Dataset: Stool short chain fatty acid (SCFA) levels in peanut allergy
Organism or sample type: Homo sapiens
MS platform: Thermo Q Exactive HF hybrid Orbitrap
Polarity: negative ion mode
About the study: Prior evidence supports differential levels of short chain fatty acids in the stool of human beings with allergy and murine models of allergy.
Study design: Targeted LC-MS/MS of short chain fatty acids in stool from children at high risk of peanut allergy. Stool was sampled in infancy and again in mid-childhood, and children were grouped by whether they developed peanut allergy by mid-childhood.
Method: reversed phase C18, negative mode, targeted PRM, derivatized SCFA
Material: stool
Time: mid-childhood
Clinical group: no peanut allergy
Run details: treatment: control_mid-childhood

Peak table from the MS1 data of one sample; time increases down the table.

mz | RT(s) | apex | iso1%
302.1259 | 586 | 4.9e4 | -
159.0556 | 587 | 6.9e4 | -
265.1480 | 587 | 8.4e4 | -
296.1001 | 587 | 5.0e4 | -
198.0668 | 588 | 5.4e4 | -
313.1422 | 588 | 5.3e4 | -
261.0741 | 589 | 6.5e4 | -
364.1281 | 589 | 5.2e4 | -
259.1313 | 590 | 6.1e4 | -
163.0253 | 590 | 6.4e4 | -
221.0870 | 590 | 5.5e4 | -
160.0871 | 590 | 5.5e4 | -
188.0674 | 590 | 5.4e4 | -
174.0301 | 591 | 9.1e4 | -
324.1327 | 591 | 7.1e4 | -
356.1479 | 591 | 5.5e4 | -
263.0788 | 592 | 6.3e4 | -
340.1528 | 592 | 5.0e4 | -
156.0770 | 592 | 4.9e4 | -
187.0733 | 592 | 1.6e5 | -
282.0998 | 592 | 7.3e4 | -
326.1010 | 592 | 6.8e4 | -
210.0516 | 592 | 6.7e4 | -
349.1533 | 592 | 6.7e4 | -
216.0775 | 592 | 6.4e4 | -
180.0519 | 592 | 6.3e4 | -
161.0654 | 592 | 6.1e4 | -
229.1092 | 592 | 6.1e4 | -
381.1433 | 592 | 6.0e4 | -
279.1213 | 592 | 5.6e4 | -
200.0825 | 592 | 5.5e4 | -
268.1318 | 592 | 5.2e4 | -
225.0628 | 593 | 8.9e4 | -
241.0730 | 593 | 8.3e4 | -
245.0681 | 593 | 7.5e4 | -
329.1369 | 593 | 7.4e4 | -
264.0740 | 593 | 7.3e4 | -
268.1205 | 593 | 7.1e4 | -
299.1011 | 593 | 7.1e4 | -
357.1432 | 593 | 7.1e4 | -
262.0848 | 593 | 6.9e4 | -
305.1369 | 593 | 6.9e4 | -
290.1009 | 593 | 6.5e4 | -
231.0631 | 593 | 6.1e4 | -
358.1273 | 593 | 6.1e4 | -
321.1317 | 593 | 6.1e4 | -
345.1319 | 593 | 6.0e4 | -
166.0250 | 593 | 5.8e4 | -
302.1261 | 593 | 5.7e4 | -
292.1319 | 593 | 5.6e4 | -
380.1592 | 593 | 5.6e4 | -
230.0875 | 593 | 5.5e4 | -
320.1373 | 593 | 5.5e4 | -
214.0922 | 593 | 5.4e4 | -
344.1114 | 593 | 5.3e4 | -
242.1159 | 593 | 5.1e4 | -
230.0786 | 593 | 5.0e4 | -
189.0606 | 593 | 4.8e4 | -
190.0384 | 593 | 6.3e4 | -
233.1546 | 594 | 5.4e4 | -
172.0720 | 594 | 5.0e4 | -
192.0966 | 594 | 4.8e4 | -
313.1422 | 594 | 5.1e4 | -
334.1171 | 594 | 4.9e4 | -
175.0507 | 595 | 5.8e4 | -
161.0653 | 597 | 4.9e4 | -
159.9785 | 598 | 5.0e4 | -
156.0405 | 598 | 1.1e5 | -
168.0559 | 598 | 5.5e4 | -
220.0916 | 598 | 5.0e4 | -
345.1320 | 598 | 6.0e4 | -
172.0720 | 598 | 5.5e4 | -
202.0809 | 598 | 5.5e4 | -
274.1311 | 598 | 5.3e4 | -
349.1171 | 598 | 5.1e4 | -
177.0663 | 598 | 5.1e4 | -
354.1433 | 599 | 5.3e4 | -
199.0834 | 599 | 5.1e4 | -
319.1063 | 599 | 4.8e4 | -
356.1479 | 599 | 6.0e4 | -
255.1101 | 599 | 5.9e4 | -
297.1531 | 600 | 1.3e5 | -
205.9659 | 600 | 6.7e4 | -
233.1544 | 600 | 5.5e4 | -
190.0384 | 600 | 5.0e4 | -
198.0668 | 600 | 4.9e4 | -
326.1878 | 600 | 5.1e4 | -
188.0673 | 600 | 5.0e4 | -
185.0654 | 601 | 5.4e4 | -
360.1428 | 601 | 5.0e4 | -
270.0886 | 601 | 1.4e6 | 13
174.0858 | 601 | 5.4e4 | -
203.1045 | 601 | 5.2e4 | -
262.0848 | 602 | 6.1e4 | -
161.0559 | 602 | 4.8e4 | -
175.0506 | 604 | 4.9e4 | -
229.0921 | 604 | 4.9e4 | -
205.0919 | 604 | 6.2e4 | -
160.0871 | 604 | 6.0e4 | -
202.0386 | 604 | 5.7e4 | -
229.0497 | 604 | 5.0e4 | -
254.0685 | 604 | 6.8e4 | -
165.0297 | 604 | 6.0e4 | -
159.0402 | 605 | 5.6e4 | -
274.1311 | 605 | 5.4e4 | -
245.0681 | 606 | 7.4e4 | -
229.1092 | 606 | 7.1e4 | -
367.1275 | 606 | 6.8e4 | -
354.1435 | 606 | 5.2e4 | -
332.1379 | 606 | 5.2e4 | -
261.0741 | 606 | 4.9e4 | -
170.0563 | 607 | 3.0e5 | -
237.0629 | 607 | 7.5e4 | -
346.1270 | 607 | 7.3e4 | -
254.0897 | 607 | 6.5e4 | -
166.0250 | 607 | 5.9e4 | -
321.1317 | 607 | 5.7e4 | -
344.1114 | 607 | 5.5e4 | -
349.1532 | 607 | 7.7e4 | -
345.1319 | 607 | 7.5e4 | -
349.1171 | 607 | 7.2e4 | -
259.1313 | 607 | 7.0e4 | -
269.0898 | 607 | 6.4e4 | -
211.0389 | 607 | 6.3e4 | -
279.1213 | 607 | 6.2e4 | -
174.0859 | 607 | 5.6e4 | -
161.0559 | 607 | 5.0e4 | -
168.0559 | 607 | 4.9e4 | -
190.0384 | 607 | 4.9e4 | -
185.0560 | 608 | 7.3e4 | -
163.0982 | 609 | 5.7e4 | -
163.0253 | 609 | 6.0e4 | -
358.1273 | 609 | 5.8e4 | -
175.0506 | 609 | 5.5e4 | -
281.0899 | 609 | 6.5e4 | -
381.1433 | 609 | 6.2e4 | -
180.0883 | 609 | 5.4e4 | -
160.9752 | 609 | 5.2e4 | -
326.1879 | 609 | 5.1e4 | -
328.1530 | 609 | 5.0e4 | -
205.0919 | 610 | 8.2e4 | -
380.1592 | 610 | 7.9e4 | -
311.1013 | 610 | 7.3e4 | -
201.0970 | 610 | 7.0e4 | -
326.1010 | 610 | 6.8e4 | -
350.1485 | 610 | 6.8e4 | -
153.0490 | 610 | 6.6e4 | -
364.1280 | 610 | 6.3e4 | -
377.1482 | 610 | 4.9e4 | -
259.1313 | 611 | 6.6e4 | -
263.0789 | 611 | 6.3e4 | -
172.0720 | 611 | 4.9e4 | -
225.0628 | 611 | 7.6e4 | -
356.1479 | 611 | 5.6e4 | -
229.0497 | 611 | 5.5e4 | -
242.0872 | 611 | 5.0e4 | -
261.0742 | 611 | 6.4e4 | -
268.1205 | 611 | 5.6e4 | -
332.1376 | 611 | 5.5e4 | -
185.0570 | 612 | 8.8e4 | -
274.1312 | 612 | 6.8e4 | -
332.1116 | 612 | 5.8e4 | -
281.0795 | 612 | 5.6e4 | -
315.1327 | 612 | 6.4e4 | -
184.0277 | 613 | 6.4e4 | -
205.9659 | 613 | 6.0e4 | -
301.1168 | 614 | 5.5e4 | -
202.0809 | 614 | 6.3e4 | -
229.0920 | 614 | 6.5e4 | -
198.0668 | 614 | 6.1e4 | -
189.0412 | 615 | 2.0e5 | -
210.0516 | 615 | 7.9e4 | -
255.1102 | 615 | 6.3e4 | -
252.0739 | 615 | 5.9e4 | -
325.1533 | 615 | 5.5e4 | -
168.0559 | 615 | 5.3e4 | -
349.1170 | 615 | 5.9e4 | -
161.0654 | 615 | 5.2e4 | -
261.0895 | 615 | 4.9e4 | -
381.1434 | 616 | 6.3e4 | -
227.0573 | 616 | 6.2e4 | -
254.0898 | 616 | 7.3e4 | -
256.1032 | 616 | 7.2e4 | -
307.1426 | 616 | 7.0e4 | -
180.0884 | 616 | 6.5e4 | -
186.0515 | 616 | 6.4e4 | -
344.1115 | 616 | 5.6e4 | -
340.1277 | 616 | 5.0e4 | -
156.0769 | 617 | 5.7e4 | -
264.9918 | 617 | 9.5e4 | -
174.0301 | 620 | 9.1e4 | -
189.0605 | 620 | 7.1e4 | -
177.0662 | 620 | 6.4e4 | -
245.0682 | 620 | 6.4e4 | -
154.0249 | 620 | 5.7e4 | -
332.1377 | 620 | 5.6e4 | -
252.0739 | 620 | 5.3e4 | -
173.0575 | 621 | 6.5e4 | -
180.0884 | 621 | 5.8e4 | -
326.1878 | 621 | 5.6e4 | -
229.0497 | 621 | 5.5e4 | -
372.1428 | 621 | 4.9e4 | -
200.0825 | 621 | 7.4e4 | -
263.1151 | 622 | 5.8e4 | -
156.0405 | 622 | 1.1e5 | -
161.0559 | 622 | 6.8e4 | -
261.0742 | 622 | 5.9e4 | -
268.1206 | 622 | 5.3e4 | -
303.1113 | 622 | 7.8e4 | -
268.1055 | 622 | 7.8e4 | -
300.1104 | 622 | 7.4e4 | -
340.1529 | 622 | 6.5e4 | -
263.0788 | 622 | 6.2e4 | -
163.0252 | 622 | 5.9e4 | -
174.0859 | 622 | 6.7e4 | -
364.1281 | 622 | 5.4e4 | -
172.0720 | 622 | 5.2e4 | -
174.0299 | 623 | 8.9e4 | -
159.0402 | 623 | 6.7e4 | -
254.0686 | 623 | 5.9e4 | -
168.0559 | 623 | 5.8e4 | -
202.0387 | 623 | 5.6e4 | -
334.1171 | 623 | 5.4e4 | -
269.0898 | 623 | 5.3e4 | -
185.0568 | 624 | 7.7e4 | -
218.9625 | 624 | 1.5e5 | -
248.9605 | 624 | 5.9e4 | -
216.9654 | 625 | 4.6e5 | -
175.0507 | 625 | 5.3e4 | -
160.9752 | 625 | 5.0e4 | -
317.1269 | 625 | 5.6e4 | -
290.1010 | 626 | 6.3e4 | -
203.1046 | 626 | 6.0e4 | -
308.1004 | 626 | 5.6e4 | -
345.1320 | 628 | 7.1e4 | -
302.1259 | 628 | 6.0e4 | -
381.1434 | 628 | 5.7e4 | -
311.1688 | 629 | 4.9e4 | -
392.1594 | 630 | 5.4e4 | -
156.0770 | 630 | 5.4e4 | -
163.0252 | 631 | 6.9e4 | -
317.1269 | 631 | 5.9e4 | -
174.0301 | 631 | 8.1e4 | -
311.1012 | 631 | 6.0e4 | -
229.0497 | 631 | 5.5e4 | -
227.0573 | 631 | 5.5e4 | -
319.1426 | 631 | 5.2e4 | -
165.0297 | 631 | 5.1e4 | -
202.0810 | 632 | 6.6e4 | -
326.1878 | 632 | 5.0e4 | -
360.1428 | 632 | 4.9e4 | -
281.0794 | 632 | 7.0e4 | -
350.1374 | 632 | 6.0e4 | -
263.1150 | 632 | 5.5e4 | -
303.1113 | 632 | 4.9e4 | -
230.0873 | 632 | 4.8e4 | -
254.0897 | 633 | 6.6e4 | -
166.0249 | 633 | 5.8e4 | -
274.1311 | 634 | 5.2e4 | -
156.0403 | 634 | 9.2e4 | -
277.1843 | 634 | 8.3e4 | -
248.9604 | 634 | 6.2e4 | -
307.1426 | 635 | 5.8e4 | -
252.0738 | 635 | 5.7e4 | -
174.0300 | 635 | 7.9e4 | -
266.0796 | 635 | 7.6e4 | -
202.0808 | 635 | 7.2e4 | -
321.1317 | 635 | 7.2e4 | -
163.0253 | 635 | 6.4e4 | -
231.0630 | 635 | 6.3e4 | -
268.1205 | 635 | 6.2e4 | -
360.1329 | 635 | 6.2e4 | -
326.1009 | 636 | 6.8e4 | -
151.0252 | 637 | 5.2e4 | -
185.0575 | 637 | 9.8e4 | -
357.1431 | 637 | 8.7e4 | -
229.0920 | 637 | 8.5e4 | -
354.1435 | 637 | 8.2e4 | -
352.1277 | 637 | 8.1e4 | -
332.1376 | 637 | 7.9e4 | -
303.1112 | 637 | 7.8e4 | -
381.1432 | 637 | 7.7e4 | -
200.0824 | 637 | 7.4e4 | -
363.1328 | 637 | 7.3e4 | -
317.1005 | 637 | 7.3e4 | -
364.1279 | 637 | 7.2e4 | -
269.0898 | 637 | 7.0e4 | -
186.0514 | 637 | 7.0e4 | -
245.0681 | 637 | 6.9e4 | -
380.1592 | 637 | 6.9e4 | -
174.0858 | 637 | 6.8e4 | -
180.0519 | 637 | 6.7e4 | -
310.1167 | 637 | 6.7e4 | -
263.0787 | 637 | 6.7e4 | -
317.1268 | 637 | 6.6e4 | -
216.0775 | 637 | 6.6e4 | -
308.1004 | 637 | 6.4e4 | -
299.1010 | 637 | 6.4e4 | -
313.1419 | 637 | 6.0e4 | -
363.1434 | 637 | 5.6e4 | -
233.0870 | 638 | 7.5e4 | -
163.0982 | 638 | 7.4e4 | -
180.0883 | 638 | 7.3e4 | -
255.1101 | 638 | 6.7e4 | -
360.1428 | 638 | 6.5e4 | -
392.1593 | 638 | 6.5e4 | -
301.1168 | 638 | 5.9e4 | -
172.0720 | 638 | 5.8e4 | -
301.1418 | 638 | 5.7e4 | -
221.0870 | 638 | 5.2e4 | -
161.0653 | 638 | 5.6e4 | -
311.1011 | 639 | 6.2e4 | -
231.0631 | 639 | 5.7e4 | -
320.1373 | 639 | 5.5e4 | -
340.1528 | 639 | 5.3e4 | -
338.1485 | 639 | 5.4e4 | -
229.0496 | 640 | 4.9e4 | -
233.1545 | 640 | 4.9e4 | -
279.1213 | 641 | 6.2e4 | -
161.0559 | 641 | 5.4e4 | -
349.1170 | 642 | 6.3e4 | -
226.9657 | 642 | 5.5e4 | -
220.1200 | 642 | 4.9e4 | -
163.0252 | 642 | 5.9e4 | -
302.1260 | 642 | 4.9e4 | -
153.0489 | 642 | 5.1e4 | -
248.9604 | 643 | 6.3e4 | -
326.1878 | 644 | 6.4e4 | -
229.0920 | 644 | 6.0e4 | -
159.0401 | 644 | 5.5e4 | -
364.1280 | 645 | 6.3e4 | -
290.1008 | 645 | 6.2e4 | -
189.0604 | 645 | 6.0e4 | -
242.0871 | 645 | 5.8e4 | -
268.1204 | 645 | 5.8e4 | -
332.1114 | 645 | 5.8e4 | -
363.1436 | 645 | 5.3e4 | -
285.1220 | 645 | 5.3e4 | -
390.1437 | 645 | 5.1e4 | -
252.0738 | 645 | 6.7e4 | -
190.0384 | 645 | 5.6e4 | -
381.1433 | 646 | 6.1e4 | -
163.0982 | 647 | 7.5e4 | -
185.0570 | 647 | 9.0e4 | -
311.1687 | 647 | 5.6e4 | -
380.1591 | 648 | 6.5e4 | -
263.0787 | 648 | 5.8e4 | -
328.1528 | 648 | 5.7e4 | -
323.1011 | 648 | 5.2e4 | -
307.1425 | 649 | 6.3e4 | -
345.1320 | 649 | 6.2e4 | -
221.0870 | 649 | 5.9e4 | -
263.1150 | 649 | 5.6e4 | -
180.0883 | 649 | 5.4e4 | -
279.1211 | 649 | 6.7e4 | -
358.1272 | 649 | 6.5e4 | -
364.1280 | 649 | 6.4e4 | -
173.0575 | 649 | 6.2e4 | -
175.0810 | 649 | 5.6e4 | -
290.1009 | 649 | 5.6e4 | -
166.0806 | 649 | 5.2e4 | -
198.0668 | 649 | 7.7e4 | -
315.1325 | 649 | 7.4e4 | -
170.0352 | 649 | 7.0e4 | -
332.1377 | 649 | 6.4e4 | -
299.1010 | 649 | 6.1e4 | -
174.0300 | 651 | 9.1e4 | -
360.1428 | 651 | 6.1e4 | -
340.1527 | 652 | 6.8e4 | -
374.1484 | 652 | 6.3e4 | -
161.0653 | 652 | 5.4e4 | -
275.0113 | 653 | 6.9e4 | -
163.0251 | 654 | 7.5e4 | -
319.1061 | 654 | 7.3e4 | -
356.1478 | 654 | 7.1e4 | -
315.1326 | 654 | 6.0e4 | -
242.0872 | 654 | 5.6e4 | -
185.0574 | 655 | 9.1e4 | -
214.0922 | 655 | 6.7e4 | -
338.1485 | 655 | 6.2e4 | -
320.1372 | 655 | 5.9e4 | -
363.1432 | 655 | 5.7e4 | -
323.1012 | 655 | 5.7e4 | -
226.0923 | 655 | 5.6e4 | -
349.1531 | 655 | 7.5e4 | -
311.1011 | 655 | 6.5e4 | -
318.1108 | 655 | 6.5e4 | -
319.1425 | 655 | 6.2e4 | -
231.0631 | 655 | 6.0e4 | -
252.0738 | 655 | 6.0e4 | -
243.0631 | 655 | 5.8e4 | -
211.0984 | 655 | 5.7e4 | -
194.0466 | 655 | 5.7e4 | -
344.1112 | 655 | 5.6e4 | -
175.0810 | 656 | 5.9e4 | -
274.1311 | 657 | 6.1e4 | -
271.1059 | 657 | 5.8e4 | -
317.1004 | 657 | 7.1e4 | -
170.0563 | 657 | 3.2e5 | -
185.0573 | 658 | 8.7e4 | -
307.1425 | 658 | 5.5e4 | -
277.1843 | 658 | 5.1e4 | -
